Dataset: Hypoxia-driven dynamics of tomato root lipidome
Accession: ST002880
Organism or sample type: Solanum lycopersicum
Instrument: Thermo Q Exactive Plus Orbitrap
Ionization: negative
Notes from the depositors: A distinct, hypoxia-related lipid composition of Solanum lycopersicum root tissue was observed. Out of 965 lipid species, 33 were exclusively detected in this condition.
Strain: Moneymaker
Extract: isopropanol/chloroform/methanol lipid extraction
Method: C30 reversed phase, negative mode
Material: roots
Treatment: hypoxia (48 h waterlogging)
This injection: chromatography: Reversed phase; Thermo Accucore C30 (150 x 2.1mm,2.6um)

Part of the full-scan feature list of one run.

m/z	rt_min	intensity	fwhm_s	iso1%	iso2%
251.8853	24.94	7.7e4	15	-	-
332.8266	24.94	7.6e4	11	-	-
189.8882	24.94	6.9e4	18	-	-
241.8563	24.94	6.6e4	11	-	-
284.8671	24.94	6.4e4	18	-	-
292.8678	24.94	5.7e4	15	-	-
286.8653	24.94	5.5e4	15	-	-
196.8783	24.94	5.1e4	15	-	-
222.8778	24.97	4.1e5	18	-	-
113.0227	24.97	3.0e5	15	-	-
118.9229	24.97	2.6e5	16	-	-
189.9204	24.97	2.1e5	21	-	-
258.9008	24.97	1.6e5	18	-	-
342.8551	24.97	1.5e5	16	-	-
213.9103	24.97	1.5e5	15	-	-
271.0161	24.97	1.1e5	13	-	-
156.8938	24.97	1.1e5	19	-	-
197.9625	24.97	1.0e5	13	-	-
980.7684	24.97	1.0e5	6	77	-
294.9504	24.97	1.0e5	11	-	-
280.8983	24.97	9.9e4	13	-	-
183.8971	24.97	9.0e4	16	-	-
288.8649	24.97	8.7e4	15	-	-
210.9159	24.97	7.3e4	16	-	-
118.9352	24.97	7.3e4	20	-	-
333.8560	24.97	6.3e4	15	-	-
322.7979	24.97	6.1e4	10	-	-
243.8533	24.97	5.9e4	8	-	-
102.9305	24.97	5.8e4	18	-	-
145.9225	25.00	4.4e5	19	9	-
133.9224	25.00	2.4e5	22	-	-
114.9327	25.00	2.4e5	21	-	-
112.9801	25.00	2.4e5	23	-	-
117.9177	25.00	1.8e5	18	-	-
190.8876	25.00	1.7e5	18	-	-
159.8929	25.00	1.3e5	19	-	-
407.1688	25.00	1.3e5	18	20	-
188.8870	25.00	1.1e5	19	-	-
319.8728	25.00	9.3e4	11	-	-
160.9782	25.00	9.3e4	22	-	-
131.9144	25.00	9.0e4	21	-	-
161.8930	25.00	7.9e4	16	-	-
334.8547	25.00	7.5e4	13	-	-
134.9206	25.00	7.2e4	20	-	-
164.8945	25.00	6.9e4	18	-	-
173.8682	25.00	6.4e4	13	-	-
157.9000	25.00	6.2e4	19	-	-
101.9227	25.00	6.0e4	21	-	-
289.8664	25.00	5.9e4	15	-	-
330.8570	25.00	5.9e4	15	-	-
168.8353	25.00	5.4e4	10	-	-
165.8364	25.00	5.3e4	11	-	-
248.8493	25.00	5.2e4	13	-	-
158.9674	25.00	5.1e4	15	-	-
145.0495	25.02	4.2e5	158	-	-
216.8791	25.02	2.4e5	18	-	-
101.9323	25.02	2.1e5	21	-	-
218.8775	25.02	1.6e5	16	-	-
643.1787	25.02	1.4e5	16	-	-
187.8880	25.02	1.2e5	18	-	-
299.9191	25.02	9.5e4	15	-	-
336.8558	25.02	8.8e4	18	-	-
170.8323	25.02	8.8e4	11	-	-
186.8873	25.02	6.8e4	18	-	-
160.9901	25.02	5.5e4	23	-	-
196.8538	25.02	5.2e4	19	-	-
220.8770	25.05	2.8e5	18	-	-
113.0237	25.05	2.1e5	13	-	-
112.9892	25.05	1.9e5	15	-	-
959.7322	25.05	1.6e5	7	51	-
221.8783	25.05	1.6e5	19	-	-
127.0387	25.05	9.1e4	16	-	-
163.8393	25.05	7.4e4	11	-	-
158.8922	25.05	6.9e4	10	-	-
112.9905	25.05	6.4e4	23	-	-
134.8934	25.08	3.6e5	19	-	-
112.9808	25.08	1.5e5	9	-	-
212.8491	25.08	1.5e5	13	-	-
136.8904	25.08	1.1e5	19	-	-
210.8483	25.08	1.1e5	18	-	-
206.8502	25.08	1.0e5	10	-	-
209.8492	25.08	9.8e4	16	-	-
208.8481	25.08	7.1e4	15	-	-
214.8510	25.08	6.5e4	16	-	-
696.6516	25.13	3.7e5	6	52	-
752.6776	25.16	1.5e5	6	53	-
721.4634	25.16	5.5e4	6	139	-
842.6649	25.22	5.9e4	7	55	-
859.6673	25.23	2.1e5	7	56	29
844.7403	25.23	6.7e4	4	-	-
113.0229	25.25	2.3e5	7	-	-
665.5884	25.28	2.6e5	6	56	-
545.4939	25.28	1.4e5	8	38	-
239.0597	25.28	1.1e5	7	-	-
127.0386	25.28	7.7e4	12	-	-
165.0400	25.28	7.3e4	7	-	-
313.0788	25.28	6.4e4	8	-	-
200.8582	25.31	5.6e4	19	-	-
192.8552	25.31	5.3e4	24	-	-
740.6781	25.33	2.0e5	8	54	-
197.9625	25.33	1.7e5	8	-	-
145.9301	25.33	1.5e5	100	-	-
180.9723	25.33	1.4e5	23	-	-
294.9504	25.33	1.2e5	6	-	-
280.8983	25.33	1.1e5	8	-	-
183.8971	25.33	1.0e5	26	-	-
251.8853	25.33	8.1e4	23	-	-
190.8586	25.33	7.2e4	16	-	-
343.8526	25.33	6.8e4	11	-	-
329.9018	25.33	6.8e4	8	-	-
340.8597	25.33	6.1e4	27	-	-
117.9237	25.33	5.2e4	57	-	-
973.7483	25.36	2.0e5	6	73	-
163.8393	25.36	9.2e4	19	-	-
333.8561	25.36	5.9e4	26	-	-
168.8353	25.39	8.1e4	19	-	-
170.8324	25.42	1.2e5	23	-	-
165.8364	25.42	8.5e4	21	-	-
118.9255	25.44	1.4e5	74	-	-
643.1785	25.44	1.1e5	24	-	-
336.8558	25.44	8.6e4	24	-	-
176.9124	25.47	8.4e4	8	-	-
158.8921	25.47	7.5e4	15	-	-
289.8664	25.47	5.6e4	24	-	-
118.9229	25.50	2.2e5	39	-	-
627.5724	25.50	1.7e5	10	57	-
258.9009	25.50	1.4e5	19	-	-
213.9102	25.50	1.3e5	23	-	-
210.9160	25.50	7.9e4	24	-	-
248.8494	25.50	5.4e4	18	-	-
246.8523	25.50	5.2e4	19	-	-
551.1988	25.52	3.0e5	21	35	-
597.1888	25.52	2.5e5	23	38	10
112.9801	25.52	2.5e5	19	-	-
112.9452	25.52	2.2e5	24	-	-
271.0161	25.52	1.5e5	23	-	-
710.6673	25.52	1.4e5	6	-	-
112.9976	25.52	8.6e4	40	-	-
583.1364	25.52	6.8e4	21	-	-
157.8999	25.52	6.4e4	39	-	-
187.0605	25.52	6.1e4	132	-	-
112.9727	25.52	6.0e4	8	-	-
319.8727	25.55	8.0e4	11	-	-
644.1807	25.55	5.8e4	22	43	-
483.1956	25.55	5.1e4	23	-	-
437.2058	25.58	1.8e5	28	29	-
158.8921	25.58	6.1e4	16	-	-
112.9805	25.60	2.5e5	24	-	-
885.6828	25.60	2.5e5	6	59	24
873.6834	25.60	8.4e4	6	-	-
433.3689	25.60	6.0e4	66	-	-
239.0595	25.66	1.8e5	7	-	-
136.8905	25.66	1.7e5	15	-	-
313.0788	25.66	1.5e5	5	-	-
165.0400	25.66	1.2e5	5	-	-
754.6932	25.66	8.7e4	7	55	-
223.0280	25.66	7.1e4	11	-	-
722.4721	25.66	5.5e4	10	101	-
134.8934	25.69	5.1e5	16	-	-
112.9462	25.74	1.6e5	10	-	-
214.8511	25.74	1.3e5	13	-	-
868.6800	25.74	1.2e5	8	50	-
180.8586	25.74	8.1e4	16	-	-
196.8539	25.74	7.8e4	16	-	-
135.8936	25.74	5.8e4	36	-	-
117.9350	25.77	4.3e5	23	-	-
112.9977	25.79	8.4e4	28	-	-
112.9802	25.82	2.3e5	46	-	-
127.0384	25.82	7.6e4	8	-	-
257.9085	25.82	5.6e4	24	-	-
294.9504	25.85	1.2e5	18	-	-
197.9625	25.88	5.2e5	8	-	-
180.9723	25.88	3.3e5	8	-	-
163.8394	25.88	2.1e5	10	-	-
154.9727	25.88	1.9e5	8	-	-
165.8364	25.88	1.7e5	10	-	-
168.8353	25.88	1.6e5	10	-	-
241.8564	25.88	1.6e5	8	-	-
195.0245	25.88	1.5e5	7	-	-
899.6986	25.88	1.4e5	8	67	-
183.8971	25.88	1.3e5	20	-	-
251.8853	25.88	1.3e5	10	-	-
280.8984	25.88	1.2e5	10	-	-
172.8291	25.88	1.1e5	8	-	-
260.9164	25.88	1.1e5	153	-	-
173.8682	25.88	1.1e5	8	-	-
319.8728	25.88	1.0e5	18	-	-
243.8535	25.88	9.6e4	8	-	-
106.9171	25.88	8.9e4	178	-	-
190.8587	25.88	8.7e4	13	-	-
246.8524	25.88	8.3e4	8	-	-
158.8920	25.88	8.3e4	8	-	-
129.8781	25.88	8.2e4	8	-	-
264.9345	25.88	7.9e4	5	-	-
175.8653	25.88	7.1e4	11	-	-
320.0600	25.88	6.7e4	8	-	-
329.9017	25.88	6.6e4	21	-	-
131.8751	25.88	6.3e4	8	-	-
332.8267	25.88	6.2e4	11	-	-
193.0275	25.88	6.0e4	31	-	-
192.8559	25.88	5.5e4	10	-	-
397.8888	25.88	5.3e4	18	-	-
170.8324	25.90	2.1e5	10	-	-
250.8472	25.90	6.1e4	8	-	-
583.1362	25.90	5.5e4	23	-	-
167.8334	25.90	5.3e4	16	-	-
887.6985	25.93	4.6e5	8	56	-
856.6799	25.93	1.1e5	6	-	-
731.6352	25.96	7.6e4	6	-	-
239.0596	25.98	8.8e4	8	-	-
313.0786	25.98	6.5e4	7	-	-
667.6039	26.01	1.4e5	8	54	-
165.0400	26.01	7.3e4	11	-	-
112.9809	26.04	2.2e5	13	-	-
112.9457	26.04	2.2e5	11	-	-
271.0161	26.04	2.1e5	20	-	-
597.1889	26.04	1.9e5	23	45	-
437.2058	26.04	1.6e5	36	-	-
643.1788	26.04	1.0e5	13	48	-
483.1957	26.04	6.2e4	13	-	-
127.0387	26.09	8.4e4	16	-	-
334.8550	26.09	5.7e4	33	-	-
212.8491	26.12	3.3e5	26	-	-
210.8484	26.12	2.2e5	28	-	-
208.8482	26.12	1.7e5	24	-	-
174.8601	26.12	7.7e4	15	-	-
177.8591	26.12	7.4e4	21	-	-
135.8936	26.12	7.2e4	11	-	-
176.8581	26.12	5.3e4	16	-	-
209.8493	26.15	2.3e5	23	-	-
214.8510	26.15	1.4e5	18	-	-
182.9878	26.15	1.4e5	1045	-	-
180.8586	26.15	1.1e5	21	-	-
214.8459	26.15	1.0e5	16	-	-
194.8532	26.15	6.1e4	16	-	-
213.8466	26.15	5.8e4	15	-	-
134.8934	26.17	4.8e5	28	-	-
136.8904	26.17	1.3e5	28	-	-
211.8501	26.17	1.2e5	16	-	-
178.8582	26.17	7.2e4	15	-	-
216.8480	26.17	5.6e4	11	-	-
116.9195	26.20	4.6e5	13	-	-
113.0229	26.20	2.8e5	20	-	-
206.8502	26.20	2.4e5	15	-	-
882.6959	26.20	1.6e5	7	-	-
196.8539	26.20	8.0e4	20	-	-
111.0074	26.20	5.7e4	36	-	-
193.8542	26.20	5.5e4	16	-	-
724.6829	26.23	8.0e4	8	54	-
913.7143	26.28	4.2e5	7	61	-
655.6038	26.28	2.6e5	15	57	-
239.0596	26.28	8.0e4	7	-	-
112.9462	26.31	1.7e5	13	-	-
887.6983	26.34	1.3e5	6	-	-
112.9803	26.36	2.3e5	26	-	-
112.9449	26.39	1.9e5	18	-	-
407.1688	26.39	1.7e5	15	31	-
644.1808	26.39	5.1e4	13	-	-
583.1362	26.42	5.2e4	16	-	-
314.0972	26.45	1.0e5	15	-	-
384.9353	26.45	5.4e4	10	-	-
216.8791	26.47	4.9e5	49	-	-
154.9726	26.47	4.0e5	8	-	-
165.8364	26.47	2.9e5	11	-	-
195.0244	26.47	2.9e5	8	-	-
261.9142	26.47	2.7e5	24	-	-
264.9344	26.47	2.4e5	8	-	-
168.8353	26.47	2.4e5	10	-	-
184.8890	26.47	2.1e5	29	-	-
183.8971	26.47	2.0e5	8	-	-
241.8563	26.47	1.8e5	10	-	-
251.8853	26.47	1.6e5	10	-	-
129.8780	26.47	1.5e5	8	-	-
341.8574	26.47	1.5e5	13	-	-
186.8873	26.47	1.5e5	28	-	-
342.8549	26.47	1.5e5	11	-	-
175.8653	26.47	1.4e5	8	-	-
243.8534	26.47	1.2e5	10	-	-
164.8945	26.47	1.2e5	21	-	-
329.9018	26.47	1.1e5	10	-	-
131.8751	26.47	1.1e5	8	-	-
158.9771	26.47	9.9e4	6	-	-
397.8889	26.47	9.7e4	8	-	-
190.8586	26.47	9.6e4	47	-	-
158.8921	26.47	9.5e4	59	-	-
293.0492	26.47	9.4e4	8	-	-
139.9069	26.47	8.2e4	8	-	-
144.0267	26.47	7.4e4	8	-	-
125.8912	26.47	7.1e4	10	-	-
185.8942	26.47	6.7e4	10	-	-
129.9745	26.47	6.4e4	15	-	-
332.8265	26.47	6.3e4	10	-	-
170.9434	26.47	6.1e4	10	-	-
219.8782	26.50	5.2e5	31	-	-
163.8393	26.50	3.1e5	11	-	-
188.8870	26.50	2.5e5	31	-	-
187.8880	26.50	2.3e5	33	-	-
235.0848	26.50	1.8e5	331	-	-
173.8682	26.50	1.8e5	8	-	-
172.8290	26.50	1.6e5	11	-	-
248.8494	26.50	1.4e5	11	-	-
192.8897	26.50	1.4e5	47	-	-
189.8882	26.50	1.3e5	47	-	-
246.8524	26.50	1.3e5	10	-	-
167.8334	26.50	9.8e4	10	-	-
206.9722	26.50	8.3e4	103	-	-
253.8823	26.50	6.7e4	11	-	-
239.0595	26.53	1.3e5	6	-	-
313.0787	26.53	1.0e5	6	-	-
165.0399	26.53	8.0e4	10	-	-
913.7139	26.58	1.7e5	7	75	-
112.9806	26.63	2.2e5	28	-	-
211.8501	26.63	1.1e5	28	-	-
197.8072	26.63	6.0e4	34	-	-
116.9195	26.66	3.9e5	76	-	-
196.8539	26.66	5.7e4	29	-	-
193.8542	26.66	5.3e4	11	-	-
927.7301	26.74	2.3e5	10	62	23
239.0595	26.74	1.4e5	7	-	-
136.8904	26.74	9.2e4	31	-	-
313.0786	26.74	8.0e4	7	-	-
165.0399	26.74	6.2e4	5	-	-
669.6195	26.80	3.0e5	8	50	-
112.9974	26.80	6.7e4	18	-	-
915.7299	26.85	2.1e5	7	71	-
271.0161	26.91	2.9e5	28	-	-
928.7332	26.99	9.2e4	8	-	-
127.0364	26.99	7.2e4	11	-	-
221.8784	27.01	3.0e5	49	-	-
174.8281	27.01	8.3e4	10	-	-
384.9353	27.01	7.0e4	21	-	-
799.6979	27.01	7.0e4	8	-	-
154.9726	27.04	4.5e5	11	-	-
195.0244	27.04	4.0e5	11	-	-
170.8323	27.04	3.9e5	13	-	-
190.8876	27.04	3.7e5	16	-	-
224.8799	27.04	3.3e5	16	-	-
218.8775	27.04	3.1e5	49	-	-
163.8393	27.04	2.8e5	11	-	-
168.8353	27.04	2.5e5	11	-	-
241.8563	27.04	1.9e5	11	-	-
172.8292	27.04	1.9e5	13	-	-
264.9345	27.04	1.8e5	10	-	-
243.8534	27.04	1.3e5	11	-	-
246.8524	27.04	1.3e5	11	-	-
173.8682	27.04	1.2e5	8	-	-
320.0600	27.04	1.1e5	11	-	-
293.0493	27.04	1.0e5	10	-	-
129.8781	27.04	9.8e4	10	-	-
158.8922	27.04	9.5e4	13	-	-
158.9771	27.04	9.4e4	23	-	-
167.8333	27.04	8.7e4	10	-	-
175.8653	27.04	8.7e4	11	-	-
250.8470	27.04	8.4e4	11	-	-
129.9745	27.04	7.9e4	11	-	-
397.8891	27.04	7.8e4	11	-	-
144.0267	27.04	7.7e4	11	-	-
192.8559	27.04	7.0e4	11	-	-
239.0596	27.10	1.6e5	7	-	-
313.0788	27.10	1.1e5	10	-	-
223.0280	27.10	6.4e4	18	-	-
683.6350	27.12	1.7e5	8	42	-
113.0230	27.15	2.9e5	15	-	-
112.9802	27.15	2.1e5	42	-	-
915.7297	27.18	3.8e5	10	61	-
643.1788	27.20	5.2e4	26	-	-
239.0596	27.26	1.6e5	7	-	-
407.1688	27.26	1.4e5	18	-	-
313.0787	27.26	1.1e5	10	-	-
264.9345	27.29	1.1e5	8	-	-
173.8682	27.29	5.4e4	13	-	-
941.7454	27.34	5.0e5	7	54	-
112.9802	27.37	2.4e5	33	-	-
112.9451	27.37	2.1e5	29	-	-
112.9810	27.42	2.1e5	16	-	-
227.9815	27.42	7.1e4	20	-	-
697.6507	27.45	2.2e5	6	45	-
112.9976	27.45	6.9e4	26	-	-
929.7454	27.50	2.5e5	8	52	-
264.9345	27.50	1.5e5	8	-	-
248.9468	27.50	5.9e4	8	-	-
248.8494	27.53	1.7e5	47	-	-
239.0595	27.53	1.6e5	7	-	-
172.8291	27.53	1.5e5	24	-	-
313.0787	27.53	1.2e5	7	-	-
165.0399	27.53	8.6e4	7	-	-
223.0280	27.53	5.5e4	21	-	-
112.9458	27.64	1.9e5	23	-	-
355.0737	27.64	5.1e4	11	-	-
955.7609	27.66	5.2e5	6	67	25
144.0267	27.66	8.1e4	23	-	-
154.9726	27.69	3.8e5	23	-	-
195.0244	27.69	2.9e5	24	-	-
711.6661	27.72	9.5e4	8	-	-
158.8922	27.72	6.9e4	24	-	-
112.9976	27.75	7.1e4	13	-	-
957.7768	27.88	4.0e5	7	60	25
112.9976	27.91	7.4e4	23	-	-
243.9529	27.94	5.7e4	16	-	-
113.0246	27.96	6.1e4	15	-	-
